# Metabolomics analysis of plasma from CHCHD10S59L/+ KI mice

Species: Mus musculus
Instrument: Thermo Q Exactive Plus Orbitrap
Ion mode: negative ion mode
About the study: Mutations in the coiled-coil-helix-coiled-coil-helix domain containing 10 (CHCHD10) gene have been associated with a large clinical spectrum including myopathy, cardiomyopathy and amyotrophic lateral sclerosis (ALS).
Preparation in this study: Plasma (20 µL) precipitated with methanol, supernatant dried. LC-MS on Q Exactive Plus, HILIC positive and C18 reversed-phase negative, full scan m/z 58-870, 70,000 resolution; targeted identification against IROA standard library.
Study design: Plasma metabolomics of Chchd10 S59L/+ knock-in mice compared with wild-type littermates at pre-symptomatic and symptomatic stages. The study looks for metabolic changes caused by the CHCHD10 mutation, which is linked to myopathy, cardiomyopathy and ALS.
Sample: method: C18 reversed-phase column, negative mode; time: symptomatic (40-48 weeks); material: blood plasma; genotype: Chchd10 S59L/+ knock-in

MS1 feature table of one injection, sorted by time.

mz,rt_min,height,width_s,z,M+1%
748.307,13.28,3.6e5,5,-,-
115.907,13.28,2.3e5,4,-,-
325.170,13.28,2.0e5,9,-,-
444.973,13.29,2.1e5,5,-,-
816.295,13.29,2.0e5,3,-,-
351.203,13.30,4.4e5,3,-,-
503.340,13.31,1.8e5,4,-,-
145.050,13.31,5.6e5,5,-,-
792.295,13.31,2.0e5,7,1,34
313.112,13.31,1.9e5,4,-,-
724.307,13.31,5.5e5,8,1,36
622.291,13.31,2.8e5,7,-,-
528.309,13.31,2.6e5,5,-,-
457.373,13.31,1.9e5,6,-,-
578.303,13.32,2.2e5,6,1,40
149.027,13.32,1.6e5,3,-,-
523.431,13.32,1.6e5,6,-,-
519.252,13.33,3.2e5,3,1,30
702.313,13.33,2.6e5,9,-,-
591.341,13.33,1.7e5,7,-,-
634.325,13.34,5.9e5,8,-,-
505.314,13.34,4.3e5,6,1,25
555.306,13.34,2.8e5,7,-,-
209.085,13.34,2.5e5,11,-,-
636.262,13.34,7.0e5,9,-,-
437.291,13.35,5.1e5,3,1,27
762.278,13.35,5.0e5,9,1,36
415.271,13.35,3.8e5,4,1,29
556.300,13.35,2.7e5,8,1,38
224.129,13.35,4.4e5,7,-,-
511.292,13.35,4.4e5,3,1,36
118.926,13.35,3.3e5,2,-,-
279.233,13.35,1.6e5,4,-,-
650.278,13.36,6.2e5,7,1,52
535.292,13.36,4.8e5,4,1,39
830.266,13.36,2.6e5,9,1,44
554.303,13.36,9.8e5,9,-,-
768.295,13.36,9.1e5,11,1,40
487.292,13.36,7.8e5,3,1,29
694.290,13.36,6.9e5,9,1,34
